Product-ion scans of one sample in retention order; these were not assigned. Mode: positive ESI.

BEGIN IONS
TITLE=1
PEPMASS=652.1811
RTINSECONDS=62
195.0688 10
327.1487 9
330.8921 10
336.8717 8
337.1027 100
338.1070 36
340.0612 8
341.2611 8
366.1296 10
600.7935 11
END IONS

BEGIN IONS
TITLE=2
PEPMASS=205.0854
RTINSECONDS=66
115.0515 5
116.0544 5
118.0649 8
144.0787 8
146.0591 27
147.0604 5
159.0878 12
181.9504 8
188.0687 100
189.0714 16
END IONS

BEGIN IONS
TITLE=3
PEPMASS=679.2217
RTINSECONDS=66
106.0420 6
149.0616 8
163.0745 10
337.1019 62
338.1047 18
365.1329 100
366.1393 23
367.1322 15
367.1630 8
639.5262 8
END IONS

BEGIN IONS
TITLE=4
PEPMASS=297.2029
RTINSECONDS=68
123.1157 14
171.1120 8
181.1534 8
201.1804 11
239.2349 32
240.2396 11
241.1589 11
257.2457 100
259.2513 8
275.2521 28
END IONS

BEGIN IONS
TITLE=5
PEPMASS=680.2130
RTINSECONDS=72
130.0505 4
147.0680 5
195.0270 5
207.0971 4
243.1171 5
337.1036 42
338.1046 9
365.1332 100
366.1370 24
427.0869 5
END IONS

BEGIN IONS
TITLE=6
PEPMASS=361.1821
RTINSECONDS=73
105.0313 27
106.0345 4
163.0739 100
164.0772 14
END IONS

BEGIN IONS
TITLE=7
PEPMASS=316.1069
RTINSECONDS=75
105.0322 40
149.0583 100
150.0632 17
151.0707 6
159.1119 5
177.0912 12
225.0370 6
244.0044 6
277.0672 6
312.1526 7
END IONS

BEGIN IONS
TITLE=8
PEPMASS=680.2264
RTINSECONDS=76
337.1011 61
338.1071 13
339.1038 17
365.1340 100
365.2054 9
366.1377 24
410.7819 5
438.1360 6
473.2106 5
528.2173 6
END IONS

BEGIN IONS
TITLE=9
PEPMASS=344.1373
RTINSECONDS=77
105.0327 23
106.0361 3
150.1314 3
163.0736 100
164.0766 17
174.9905 3
266.8870 3
285.9501 3
301.1411 5
325.6686 4
END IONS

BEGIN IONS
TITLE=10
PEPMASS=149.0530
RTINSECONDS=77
95.0805 20
105.0321 100
105.0696 15
109.0417 18
128.9510 15
132.0032 15
134.9432 20
139.0644 21
141.9347 16
END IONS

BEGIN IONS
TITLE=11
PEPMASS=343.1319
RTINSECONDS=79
105.0311 44
106.0374 16
162.1534 6
163.0744 100
164.0776 21
185.1137 6
299.1365 6
304.1433 6
319.1465 6
325.0518 6
END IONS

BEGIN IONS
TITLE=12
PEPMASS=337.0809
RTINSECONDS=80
105.0320 96
139.1089 85
151.0939 88
174.9932 81
175.0352 85
198.0456 88
237.2230 81
275.2708 100
303.0140 81
310.2098 100
END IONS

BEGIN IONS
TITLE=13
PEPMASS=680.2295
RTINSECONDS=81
149.0592 5
182.9777 6
225.0521 5
323.2658 6
337.1018 61
338.1035 10
339.0976 5
365.1342 100
366.1414 26
484.5752 6
END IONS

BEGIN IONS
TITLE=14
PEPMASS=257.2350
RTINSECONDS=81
103.0746 67
105.0340 51
107.0845 36
117.0881 66
129.0933 36
153.1271 37
163.0721 100
164.0762 52
173.1497 42
201.1819 42
END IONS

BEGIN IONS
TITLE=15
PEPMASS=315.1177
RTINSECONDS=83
99.0566 8
105.0317 38
149.0575 100
150.0629 20
177.0872 9
178.0927 13
180.0579 8
198.8970 8
223.1679 11
279.7942 8
END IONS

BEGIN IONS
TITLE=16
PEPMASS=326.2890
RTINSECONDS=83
109.0991 8
145.1215 8
159.1370 8
181.0436 8
265.2493 8
267.2634 35
275.1544 8
285.2758 100
286.2771 30
303.2877 26
END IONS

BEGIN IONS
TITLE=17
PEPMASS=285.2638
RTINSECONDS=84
101.0573 100
103.0753 95
109.1001 67
113.0558 70
117.0896 70
121.1001 75
139.1093 83
195.1752 75
243.2306 67
247.2380 80
END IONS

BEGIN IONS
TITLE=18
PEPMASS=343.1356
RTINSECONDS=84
105.0326 28
106.0360 7
111.1172 7
163.0740 100
163.9203 7
164.0756 14
165.0499 5
303.1664 6
327.1019 5
343.1367 5
END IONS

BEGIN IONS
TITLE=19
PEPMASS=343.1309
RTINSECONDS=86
105.0321 46
106.0385 9
163.0733 100
164.0772 14
201.0902 3
219.8834 4
261.0150 3
264.0882 4
283.0362 5
307.2127 3
END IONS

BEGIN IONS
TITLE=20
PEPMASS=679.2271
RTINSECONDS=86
105.0309 5
113.9878 7
325.2025 6
337.1020 50
337.2950 5
338.1109 14
344.1591 4
365.1325 100
366.1408 22
367.1405 7
END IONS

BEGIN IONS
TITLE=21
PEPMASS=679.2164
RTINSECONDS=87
109.1040 7
337.1013 53
338.1081 15
339.1049 8
365.1324 100
366.0988 8
366.1357 36
409.3285 7
516.2592 7
521.6443 7
END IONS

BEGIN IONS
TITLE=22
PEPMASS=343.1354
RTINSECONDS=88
105.0324 35
106.0333 15
110.9747 5
134.0877 7
140.9982 5
163.0734 100
164.0776 15
183.0986 8
197.0089 5
341.2644 5
END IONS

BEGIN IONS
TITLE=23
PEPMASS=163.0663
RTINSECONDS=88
105.0317 100
116.0557 12
117.0520 10
122.0295 9
134.0692 10
136.0841 9
139.0479 10
140.0390 11
147.0149 9
153.9581 9
END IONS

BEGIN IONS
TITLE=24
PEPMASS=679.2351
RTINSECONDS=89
230.0392 6
315.1203 5
316.1239 5
324.8474 5
337.1043 69
338.1044 12
339.1046 5
365.1335 100
366.1381 25
505.1660 5
END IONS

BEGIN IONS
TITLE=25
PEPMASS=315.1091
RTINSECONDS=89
105.0321 31
149.0585 100
150.0614 18
177.0921 17
178.0918 9
193.0607 5
203.1761 5
271.2537 5
275.1907 5
275.2567 5
END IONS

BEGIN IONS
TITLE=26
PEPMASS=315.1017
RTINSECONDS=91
105.0312 60
109.1040 9
124.1205 10
148.8940 9
149.0580 100
150.0628 15
151.0673 10
164.1494 10
272.9131 9
273.0675 9
END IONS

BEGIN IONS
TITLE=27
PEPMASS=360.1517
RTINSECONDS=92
105.0319 44
106.0358 5
132.0009 3
163.0737 100
163.1447 3
164.0771 15
177.9618 3
293.8644 3
295.0517 3
341.3122 3
END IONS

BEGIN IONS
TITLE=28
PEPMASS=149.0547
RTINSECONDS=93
102.0310 5
105.0326 53
106.0362 9
111.0711 6
123.1170 6
132.0015 5
149.0581 100
END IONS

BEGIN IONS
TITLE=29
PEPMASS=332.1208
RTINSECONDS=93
105.0325 25
106.0327 4
119.1022 4
127.0033 4
142.0626 4
149.0588 100
150.0604 25
151.0610 4
167.0661 4
181.9758 4
END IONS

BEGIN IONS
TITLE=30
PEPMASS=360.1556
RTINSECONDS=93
105.0320 33
106.0388 4
123.0442 3
163.0740 100
164.0770 13
177.0903 3
202.9807 4
257.0663 3
259.0304 4
344.2165 4
END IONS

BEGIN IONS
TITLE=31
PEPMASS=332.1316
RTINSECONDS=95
105.0317 24
106.0339 3
137.0577 3
149.0579 100
150.0614 22
151.0627 6
156.0721 3
248.9047 4
269.9880 3
327.0550 4
END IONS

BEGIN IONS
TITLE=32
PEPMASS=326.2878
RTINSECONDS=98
128.1080 9
137.1299 24
139.1089 9
233.2164 10
267.2711 18
268.2678 11
285.2766 100
286.2766 23
303.2853 20
304.2829 13
END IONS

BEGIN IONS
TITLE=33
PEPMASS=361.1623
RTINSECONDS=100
105.0324 22
106.0358 4
163.0738 100
164.0761 15
197.0842 3
319.1713 6
END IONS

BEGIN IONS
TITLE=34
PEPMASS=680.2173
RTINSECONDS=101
202.0413 4
315.0573 4
337.1030 57
338.1058 14
365.1329 100
365.3311 4
366.1348 23
367.1363 5
435.9995 4
495.1087 5
END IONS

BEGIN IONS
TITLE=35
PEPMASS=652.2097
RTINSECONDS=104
170.0007 6
208.0310 7
211.0644 6
247.0857 5
337.1039 100
338.1018 17
339.1131 11
353.0776 5
424.2731 5
425.2975 5
END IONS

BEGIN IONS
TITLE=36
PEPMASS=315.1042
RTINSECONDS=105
105.0327 17
106.0367 6
149.0588 100
150.0631 13
177.0867 5
178.0918 3
214.9905 3
237.2292 4
251.9882 3
257.2417 3
END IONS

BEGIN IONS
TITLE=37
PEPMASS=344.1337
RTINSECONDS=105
105.0323 75
106.0381 12
142.9741 7
145.0977 6
163.0735 100
164.0759 17
240.8471 8
251.1651 7
313.0528 6
337.1818 7
END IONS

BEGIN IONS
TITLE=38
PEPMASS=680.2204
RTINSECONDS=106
229.0695 5
247.1014 5
312.1846 7
337.1032 44
338.1086 15
365.1338 100
366.1371 34
367.1410 5
517.6112 5
599.1815 5
END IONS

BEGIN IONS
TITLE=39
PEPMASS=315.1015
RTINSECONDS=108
100.9034 4
105.0322 16
106.0353 6
149.0586 100
150.0618 16
150.0900 3
163.0761 3
177.0903 7
206.9970 4
263.2357 4
END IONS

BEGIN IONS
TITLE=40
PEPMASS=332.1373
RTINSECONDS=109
105.0319 21
106.0333 6
149.0581 100
150.0616 17
END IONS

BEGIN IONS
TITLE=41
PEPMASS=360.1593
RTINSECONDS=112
91.0511 3
105.0324 32
106.0368 3
156.1094 3
163.0732 100
164.0786 16
165.0780 3
176.0996 3
280.0671 3
309.2023 3
END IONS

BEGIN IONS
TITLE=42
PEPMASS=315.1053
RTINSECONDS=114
95.0863 6
105.0328 25
130.9636 6
149.0585 100
150.0598 15
177.0882 7
236.1708 6
269.0513 6
273.0413 8
313.2638 6
END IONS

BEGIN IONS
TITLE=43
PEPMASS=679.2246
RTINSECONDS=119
106.0357 6
163.0776 8
268.0380 5
337.1021 97
338.1075 28
339.1083 6
343.1696 6
365.1342 100
365.2967 5
366.1361 38
END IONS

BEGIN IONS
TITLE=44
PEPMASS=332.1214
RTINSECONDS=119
105.0325 14
124.0386 4
149.0583 100
150.0605 15
191.1852 3
203.0203 3
213.0417 3
219.1675 3
295.2259 3
END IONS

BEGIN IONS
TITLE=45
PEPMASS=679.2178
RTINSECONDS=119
223.9736 7
299.1744 7
337.1029 76
338.1085 24
345.1615 8
355.1990 7
365.1337 100
366.1411 31
369.9015 7
410.4759 8
END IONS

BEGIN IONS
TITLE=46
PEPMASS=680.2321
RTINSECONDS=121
279.0898 6
337.1037 99
337.1819 6
338.1092 18
342.0806 7
365.1343 100
366.1389 40
367.1348 10
372.1995 6
669.3082 7
END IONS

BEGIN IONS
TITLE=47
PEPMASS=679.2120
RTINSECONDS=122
164.0717 6
193.0111 5
336.3938 5
337.1024 74
338.1035 14
365.1347 100
366.0802 5
366.1359 18
542.2278 5
548.1047 5
END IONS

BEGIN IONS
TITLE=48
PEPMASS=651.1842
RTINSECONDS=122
147.0850 6
325.1488 7
334.1840 7
337.1021 100
338.1054 29
340.1088 7
347.1999 7
365.1283 7
449.0654 6
633.2520 7
END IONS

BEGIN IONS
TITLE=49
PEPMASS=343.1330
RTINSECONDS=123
105.0321 36
106.0353 5
120.0828 4
163.0739 100
164.0754 10
181.0462 4
206.0799 5
249.1746 4
327.2025 4
331.2103 4
END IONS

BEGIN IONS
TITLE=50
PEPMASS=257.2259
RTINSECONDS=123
103.0779 41
119.0892 42
121.0988 55
125.0971 62
133.0721 37
163.0757 55
199.0065 36
214.0267 36
237.2189 100
239.1216 48
END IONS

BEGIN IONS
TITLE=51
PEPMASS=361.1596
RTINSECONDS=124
105.0316 32
106.0330 5
107.0373 3
163.0736 100
164.0777 20
205.0709 3
219.1235 3
304.9415 3
322.8406 4
341.1729 3
END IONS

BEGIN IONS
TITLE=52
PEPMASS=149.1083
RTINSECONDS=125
96.9567 13
105.0323 100
105.0677 15
106.0389 15
107.0023 14
117.0865 15
123.0752 13
130.0484 13
131.0297 13
142.9955 14
END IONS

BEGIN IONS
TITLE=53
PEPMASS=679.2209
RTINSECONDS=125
136.0356 4
149.0616 5
162.0143 4
163.0738 8
337.1038 45
338.1014 18
339.0977 6
365.1334 100
366.1377 23
477.5850 5
END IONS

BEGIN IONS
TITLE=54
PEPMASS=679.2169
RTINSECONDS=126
137.0648 5
185.0706 5
302.1116 5
337.1022 43
338.1059 15
365.1347 100
366.1362 38
367.1381 8
370.6898 5
376.0758 6
END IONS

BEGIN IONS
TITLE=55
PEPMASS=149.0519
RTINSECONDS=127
103.0638 16
105.0323 100
106.0340 31
113.0579 17
113.9645 19
113.9985 18
118.0652 21
130.0461 17
132.0558 17
133.0354 22
END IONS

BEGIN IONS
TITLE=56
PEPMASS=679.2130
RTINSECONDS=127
149.0543 6
203.0601 4
337.1027 46
337.1453 4
338.1058 18
365.1324 100
366.1342 22
367.1345 5
403.1417 4
443.1277 5
END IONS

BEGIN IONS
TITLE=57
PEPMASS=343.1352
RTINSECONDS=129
105.0320 50
163.0742 100
164.0755 13
181.0519 5
224.0720 4
284.1580 5
301.1277 4
315.6721 4
323.1071 4
341.2025 4
END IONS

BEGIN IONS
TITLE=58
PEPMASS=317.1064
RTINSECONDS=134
105.0318 35
109.0646 7
129.1024 7
149.0575 100
150.0614 19
151.0684 12
152.0475 7
194.0570 17
209.0792 15
283.0630 7
END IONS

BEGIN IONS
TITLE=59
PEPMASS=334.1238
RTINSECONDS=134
105.0324 31
106.0379 4
122.0319 4
137.0584 6
140.1545 4
149.0582 100
150.0617 12
163.1144 4
186.0591 4
188.0676 13
END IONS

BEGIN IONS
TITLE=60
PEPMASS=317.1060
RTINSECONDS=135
105.0316 21
149.0580 100
150.0602 20
170.0535 8
185.0814 10
194.0565 15
197.0783 21
209.0782 20
227.0894 15
281.1013 11
END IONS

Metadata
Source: Homo sapiens
Acquired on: maXis
Sample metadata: material: skin swab
Dataset: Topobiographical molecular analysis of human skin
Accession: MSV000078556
